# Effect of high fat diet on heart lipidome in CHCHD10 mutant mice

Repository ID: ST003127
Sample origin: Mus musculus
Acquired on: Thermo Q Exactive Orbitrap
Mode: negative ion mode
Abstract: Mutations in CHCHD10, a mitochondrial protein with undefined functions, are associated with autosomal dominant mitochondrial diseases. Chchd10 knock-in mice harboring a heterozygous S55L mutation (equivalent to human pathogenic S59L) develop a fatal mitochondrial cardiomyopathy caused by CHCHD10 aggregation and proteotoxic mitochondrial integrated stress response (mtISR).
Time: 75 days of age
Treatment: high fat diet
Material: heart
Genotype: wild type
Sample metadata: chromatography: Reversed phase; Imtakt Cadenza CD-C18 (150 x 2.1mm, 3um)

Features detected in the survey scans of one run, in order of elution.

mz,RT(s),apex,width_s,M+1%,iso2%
962.5359,919,3.3e5,13,55,-
858.5656,919,2.0e5,13,52,-
878.5324,919,1.2e5,14,-,-
766.5392,919,8.4e4,18,-,-
1024.5063,919,8.1e4,12,60,-
960.5304,919,5.0e4,16,-,-
826.4801,919,5.0e4,9,-,-
816.5325,920,2.5e5,14,64,55
1030.5235,920,9.7e4,11,81,-
969.4916,920,7.6e4,12,55,-
978.5093,920,6.1e4,12,-,-
901.5105,920,4.8e4,15,-,-
784.5143,921,2.0e5,15,55,-
911.5381,921,2.0e5,14,92,-
1032.5265,921,1.7e5,14,38,-
910.5205,921,1.3e5,12,-,-
1048.5012,921,5.7e4,15,-,-
964.5386,922,4.5e5,14,45,14
958.5216,922,2.2e5,13,43,-
820.5136,922,2.1e5,14,50,-
886.5182,922,2.1e5,13,49,32
981.5276,922,1.8e5,14,38,-
956.5177,922,1.3e5,13,-,-
790.5397,922,1.3e5,13,53,-
980.5182,922,1.1e5,14,-,-
948.5241,922,1.1e5,14,46,-
979.5264,922,9.5e4,15,-,-
954.5070,922,8.5e4,14,42,-
974.4921,922,7.4e4,11,68,-
1049.5136,922,7.0e4,16,41,-
207.1431,922,6.8e4,12,-,-
774.5069,922,6.1e4,11,-,-
946.5214,922,6.1e4,13,50,-
1100.5148,922,6.0e4,7,38,-
998.5192,922,5.9e4,9,-,-
930.4878,922,5.3e4,9,-,-
767.5421,922,5.2e4,13,-,-
812.5480,924,3.4e5,11,41,13
1026.5095,924,1.2e5,14,51,23
928.5281,924,8.5e4,18,68,-
971.4962,924,6.5e4,18,64,-
926.5403,924,5.4e4,11,-,-
879.5350,925,5.2e4,16,-,-
880.5362,925,4.9e4,11,-,-
1527.0624,926,5.5e4,8,76,31
926.5926,928,2.0e5,14,65,20
836.5224,928,1.1e5,12,60,-
909.5515,928,8.4e4,22,-,-
944.5642,928,7.9e4,15,71,-
1575.0716,928,7.3e4,9,103,37
829.4652,928,6.5e4,18,-,-
830.4819,929,3.8e5,11,45,8
881.4782,929,2.5e5,12,50,17
803.4618,929,1.3e5,13,-,-
875.4601,929,9.8e4,12,52,-
843.4779,929,7.8e4,12,-,-
865.4616,929,6.0e4,12,48,-
808.5512,929,5.8e4,11,56,-
897.4552,929,5.6e4,11,-,-
943.4479,929,5.3e4,14,75,-
780.5514,931,1.1e5,12,41,-
898.4675,931,8.5e4,12,71,-
1492.0106,931,4.9e4,8,124,60
949.4652,932,8.2e4,12,-,-
786.4720,932,5.6e4,11,-,-
966.4527,932,5.2e4,13,-,-
718.4826,933,4.4e5,13,38,9
831.5477,933,1.4e5,11,-,-
953.5407,933,6.6e4,17,57,-
1068.6699,933,5.9e4,13,50,-
804.4649,933,5.8e4,11,-,-
939.4887,934,1.8e5,14,128,-
1165.6910,934,8.3e4,17,85,43
792.5180,935,6.1e4,11,41,-
832.5502,937,1.5e5,19,45,-
1263.7160,937,9.9e4,15,-,-
910.5593,937,5.7e4,18,-,-
838.5613,938,2.9e5,13,50,14
839.5071,938,1.2e5,11,58,-
748.4906,938,1.1e5,12,59,19
880.5121,938,1.1e5,13,-,-
939.5294,938,5.5e4,7,47,-
969.5648,938,5.2e4,11,-,-
1332.7000,938,5.1e4,12,-,-
847.5518,938,5.0e4,29,-,-
907.4937,938,4.8e4,9,56,-
1264.7160,939,1.7e5,14,60,20
1315.7129,939,1.1e5,11,57,-
719.4633,939,5.1e4,22,-,-
1247.7247,940,4.3e5,12,69,28
473.2824,940,5.4e4,16,-,-
712.4930,941,2.9e5,11,39,10
808.5146,941,2.8e5,15,47,-
898.4841,941,2.1e5,13,52,17
860.5823,941,1.2e5,12,54,-
634.8814,941,1.1e5,19,50,28
825.5048,941,9.0e4,12,29,-
248.9218,941,8.5e4,32,-,-
559.4734,941,7.9e4,34,-,-
820.4682,941,7.7e4,13,59,41
973.4731,941,5.7e4,14,88,-
960.4532,941,5.4e4,11,81,78
602.8915,941,5.3e4,18,-,-
602.4826,941,5.2e4,8,-,-
914.4568,941,4.9e4,13,-,-
881.5167,941,4.9e4,13,-,-
791.4988,942,1.3e5,12,39,-
892.4667,942,9.8e4,13,57,66
965.4870,942,9.0e4,13,123,-
915.4741,942,7.5e4,12,-,-
895.4804,942,7.3e4,12,-,-
326.1877,942,6.9e4,49,-,-
843.5107,944,4.5e5,12,43,12
847.4865,944,2.9e5,11,50,14
905.4813,944,1.1e5,12,49,-
927.4733,944,5.1e4,9,-,-
996.4753,944,5.0e4,9,-,-
838.5197,945,4.5e5,12,46,-
902.5923,945,3.0e5,12,55,18
860.4979,945,2.0e5,12,43,-
1508.0903,945,1.5e5,8,86,32
873.4997,945,1.5e5,11,40,-
911.4976,945,1.3e5,12,39,-
859.4861,945,1.3e5,11,-,-
811.4997,945,1.2e5,13,-,-
1517.0556,945,1.1e5,8,103,57
851.5184,945,9.5e4,9,50,-
1530.0711,945,9.2e4,9,111,45
1539.0360,945,8.9e4,9,88,57
928.4875,945,8.2e4,11,48,-
846.4712,945,7.4e4,12,-,-
265.1480,945,6.2e4,17,-,-
833.4824,945,5.7e4,11,61,-
1552.0498,945,5.4e4,8,92,-
979.4858,945,4.8e4,14,-,-
774.5080,946,5.3e5,13,-,-
821.5298,946,3.0e5,13,52,13
744.4987,946,3.0e5,19,-,-
231.9316,946,2.7e5,70,-,-
837.4927,946,1.9e5,13,-,-
842.4964,946,9.0e4,9,-,-
890.5548,947,2.1e5,12,63,-
795.5587,947,1.4e5,7,44,-
766.5012,947,5.5e4,7,-,-
894.5735,948,1.3e5,7,-,-
866.5478,948,1.1e5,8,-,-
1585.1187,948,6.1e4,7,102,-
928.5451,948,4.9e4,5,-,-
944.5638,949,5.0e5,8,51,16
924.5607,949,2.6e5,10,57,-
856.5101,949,1.4e5,9,65,-
1012.5497,949,1.4e5,7,54,-
957.5111,949,9.1e4,7,78,-
961.5514,949,8.8e4,6,44,-
1222.7501,949,8.6e4,8,-,-
768.5396,949,7.6e4,8,-,-
690.0052,949,6.1e4,33,-,-
753.5987,949,5.8e4,8,-,-
1006.5328,949,5.5e4,6,-,-
924.4984,949,5.3e4,7,-,-
732.5639,949,4.9e4,6,-,-
834.5302,951,2.9e5,10,42,16
736.4929,951,2.0e5,9,38,-
1003.5180,951,1.7e5,6,-,-
778.5696,951,1.6e5,10,59,-
925.5075,951,6.4e4,5,59,-
935.5341,952,4.3e5,29,50,24
1559.1021,952,2.5e5,9,81,-
908.5202,952,2.1e5,8,-,-
1002.5051,952,1.1e5,5,-,-
1569.0720,952,9.8e4,6,-,-
1048.5045,952,9.5e4,8,85,-
1037.4952,952,9.5e4,28,-,-
810.5279,952,9.0e4,10,57,-
970.5183,952,7.5e4,7,-,-
789.5791,953,5.9e4,7,-,-
1205.7524,954,4.5e5,12,72,35
902.5320,954,4.2e5,22,64,28
981.5235,954,2.4e5,22,30,-
1055.5377,954,1.6e5,27,-,-
998.4895,954,1.6e5,14,54,58
916.5719,954,1.5e5,13,74,-
965.5411,954,1.2e5,7,-,-
934.5233,955,4.8e5,23,-,-
797.5356,955,2.7e5,8,57,-
212.8978,955,4.8e4,7,-,-
843.5341,956,3.6e5,14,21,-
747.5665,956,2.0e5,10,-,-
695.9940,956,1.2e5,6,-,-
980.5172,958,3.9e5,25,-,-
212.8933,958,2.5e5,14,-,-
760.4932,958,2.2e5,13,75,-
964.5417,959,1.8e5,22,-,-
212.5196,960,1.9e5,11,-,-
851.2319,960,1.7e5,13,-,-
849.9070,961,2.9e5,11,67,-
851.1967,961,1.9e5,13,-,-
991.6399,961,1.9e5,10,-,-
894.5878,961,1.7e5,9,-,-
766.5392,961,1.5e5,9,-,-
212.3921,961,4.9e4,11,-,-
834.5664,962,2.0e5,8,53,-
950.5776,962,1.8e5,11,-,-
796.5136,962,5.5e4,12,-,-
215.0094,963,2.3e5,32,-,-
814.5610,963,1.8e5,15,-,-
847.5337,963,1.6e5,13,-,-
852.2109,963,1.1e5,6,-,-
886.5541,964,4.7e5,21,-,-
894.5507,964,1.9e5,7,-,-
1566.9651,964,1.1e5,38,-,-
1000.4926,964,1.0e5,8,-,-
808.5345,967,3.5e5,13,47,-
1572.1201,967,1.1e5,9,89,-
733.5040,968,9.0e4,12,-,-
951.2335,968,7.5e4,6,-,-
866.5470,969,3.7e5,13,-,-
887.5582,969,1.7e5,20,-,-
859.5338,969,1.3e5,16,-,-
1544.0706,969,8.7e4,6,-,-
1179.7369,969,6.7e4,5,-,-
746.5074,970,1.1e5,12,-,-
870.5581,970,1.0e5,13,-,-
1002.5083,970,8.5e4,6,-,-
801.5494,970,7.6e4,9,-,-
937.5419,970,7.1e4,8,-,-
928.5465,971,1.2e5,8,-,-
960.5367,971,1.0e5,9,-,-
1003.5216,971,9.9e4,8,-,-
236.1049,971,9.6e4,16,-,-
965.5423,971,7.4e4,13,-,-
1221.7458,971,4.9e4,7,-,-
908.5198,973,1.7e5,12,-,-
1012.5508,973,1.7e5,10,82,-
994.5264,973,1.3e5,8,-,-
1039.5067,973,1.1e5,8,-,-
1006.5333,973,1.1e5,10,-,-
1048.5049,973,9.7e4,8,-,-
970.5182,973,7.2e4,9,-,-
993.5089,973,6.3e4,7,-,-
838.5011,974,4.7e5,10,53,-
986.5355,974,4.5e5,16,58,22
936.5368,974,1.8e5,24,-,-
1576.0737,974,1.7e5,9,97,52
961.5507,974,1.5e5,9,55,-
695.4640,974,1.5e5,13,-,-
844.5495,974,1.3e5,16,-,-
1045.5256,974,1.1e5,10,70,-
906.4880,974,1.1e5,7,-,-
776.5232,974,8.7e4,7,-,-
1054.5228,974,8.5e4,9,-,-
221.1542,974,7.4e4,15,-,-
833.5110,974,7.3e4,5,-,-
297.2432,974,5.2e4,14,-,-
1029.5419,974,5.2e4,6,-,-
695.9949,974,5.2e4,13,-,-
944.5108,974,5.1e4,7,-,-
602.8917,974,4.7e4,10,-,-
788.5232,975,5.1e5,14,53,-
1205.7527,975,3.3e5,12,-,-
855.4920,975,1.7e5,9,55,-
1207.7598,975,9.8e4,9,-,-
712.4930,975,9.7e4,6,-,-
822.5658,975,9.6e4,13,-,-
650.9494,975,7.2e4,10,-,-
828.4727,975,5.3e4,7,-,-
1038.4987,975,4.9e4,10,-,-
900.4721,975,4.8e4,5,-,-
839.5440,976,1.9e5,12,-,-
694.4824,976,1.5e5,12,-,-
721.4810,976,7.6e4,9,-,-
886.5057,976,5.4e4,8,-,-
1366.9768,977,1.7e5,37,-,-
845.5534,977,1.0e5,10,-,-
547.5071,977,7.3e4,9,-,-
784.5146,977,7.2e4,7,-,-
326.1874,977,6.5e4,12,-,-
560.4764,977,4.8e4,10,-,-
818.5174,978,2.3e5,9,46,-
767.5191,978,1.5e5,10,49,-
900.5273,978,1.2e5,8,-,-
1571.1208,978,1.2e5,6,-,-
836.5810,978,1.1e5,9,-,-
951.5263,978,1.0e5,10,65,54
807.5260,978,8.3e4,5,-,-
309.1707,978,6.9e4,12,-,-
1443.1101,978,5.6e4,10,-,-
896.4998,978,5.5e4,8,-,-
897.4975,978,5.3e4,5,-,-
849.5365,978,5.0e4,7,-,-
1553.1271,979,4.7e5,10,89,52
1473.0807,979,1.3e5,8,104,72
1579.1468,979,1.0e5,10,103,-
899.5137,979,1.0e5,9,-,-
294.1786,979,7.8e4,12,-,-
1570.1131,979,7.1e4,7,-,-
1586.1072,979,6.9e4,6,-,-
832.5442,981,4.6e5,9,31,-
805.5257,981,1.8e5,6,-,-
892.4885,981,1.7e5,10,-,-
906.6166,981,1.7e5,12,70,-
945.5118,981,1.7e5,6,27,-
1454.0951,981,1.2e5,8,-,-
473.2819,981,7.4e4,13,-,-
690.5082,981,6.8e4,9,-,-
799.5376,982,3.1e5,10,-,-
1518.1208,982,2.8e5,8,96,43
831.5272,982,2.7e5,9,-,-
720.4970,982,1.7e5,9,-,-
1467.1239,982,1.7e5,9,76,34
888.6448,982,1.3e5,7,-,-
559.4729,982,1.2e5,20,-,-
895.4959,982,1.0e5,9,-,-
814.5369,982,7.3e4,7,-,-
747.0204,982,6.7e4,7,-,-
970.5799,982,6.2e4,7,-,-
809.5187,983,3.7e5,10,-,-
877.5256,983,3.3e5,10,-,-
1536.1115,983,7.6e4,6,-,-
823.5493,983,7.2e4,5,-,-
1587.1117,983,7.0e4,6,-,-
805.5377,984,1.7e5,9,-,-
806.5339,984,1.5e5,10,-,-
924.4977,985,3.6e5,8,55,-
1559.0789,985,3.5e5,8,137,66
919.5050,985,2.8e5,8,-,-
872.4868,985,2.4e5,12,55,-
1266.9847,985,1.4e5,13,-,-
936.4535,985,1.3e5,8,77,80
941.4867,985,1.0e5,3,-,-
312.1714,985,8.7e4,9,-,-
902.5184,986,3.6e5,7,-,-
810.5268,986,3.0e5,14,54,-
860.5450,986,2.7e5,9,-,-
1485.2064,986,1.3e5,6,-,-
690.0042,986,9.0e4,6,-,-
918.4797,988,3.5e5,9,36,-
208.6346,988,3.4e5,8,-,-
979.4527,988,3.2e5,9,50,-
231.9312,988,3.0e5,21,-,-
1566.0728,988,1.5e5,7,106,-
634.8806,988,1.4e5,15,-,-
1572.1699,989,4.3e5,7,95,43
850.6254,989,3.3e5,10,56,-
759.5175,989,2.1e5,9,-,-
772.6086,989,1.5e5,8,-,-
208.8854,989,1.5e5,8,-,-
1529.1269,990,5.3e5,9,133,73
747.4963,990,4.0e5,15,51,-
799.6289,990,3.1e5,8,-,-
691.0010,990,2.3e5,113,-,-
722.6156,990,1.9e5,13,-,-
892.5705,990,1.7e5,7,-,-
833.8876,990,1.5e5,13,-,-
1564.1995,991,4.4e5,9,110,48
880.5974,991,2.2e5,8,-,-
694.9949,991,1.9e5,7,-,-
207.6351,991,1.6e5,7,-,-
1558.1022,991,1.4e5,5,-,-
962.5338,992,1.6e5,6,-,-
859.5167,992,1.6e5,9,-,-
878.5323,993,3.3e5,7,-,-
206.7682,993,1.5e5,6,-,-
206.6428,994,5.2e5,9,-,-
864.5759,994,3.0e5,6,-,-
206.8937,994,2.4e5,9,-,-
910.5213,994,2.3e5,6,58,-
825.9335,994,2.3e5,8,-,-
827.1705,994,1.5e5,8,-,-
1565.9590,997,2.7e5,10,-,-
213.8257,997,2.6e5,6,-,-
884.8532,1000,3.9e5,11,67,-
792.5561,1001,5.4e5,9,57,-
869.5681,1001,4.4e5,9,53,-
921.5688,1001,4.2e5,13,-,-
221.6409,1001,3.9e5,13,-,-
221.5155,1001,1.2e5,11,-,-
559.4731,1001,9.9e4,11,-,-
842.5471,1002,5.0e5,9,-,-
1015.5105,1002,3.1e5,10,-,-
732.4965,1002,3.0e5,10,-,-
1193.7523,1002,2.6e5,6,-,-
886.2277,1004,2.9e5,11,-,-
761.9501,1005,1.3e5,7,-,-
473.2820,1005,1.0e5,11,-,-
231.9312,1006,3.4e5,18,-,-
825.5056,1006,3.2e5,8,-,-
763.0533,1006,1.8e5,6,-,-
874.5603,1007,4.3e5,14,-,-
860.4832,1007,2.0e5,6,-,-
205.1478,1007,1.7e5,8,-,-
1596.0998,1008,5.0e5,8,85,43
208.7343,1009,7.9e4,6,-,-
875.5650,1011,2.3e5,9,-,-
1299.7767,1011,1.4e5,11,-,-
908.5645,1012,4.0e5,10,55,-
851.5202,1012,2.6e5,9,-,-
918.4823,1012,2.1e5,9,68,-
694.9930,1012,1.9e5,11,-,-
1585.1247,1012,8.8e4,8,-,-
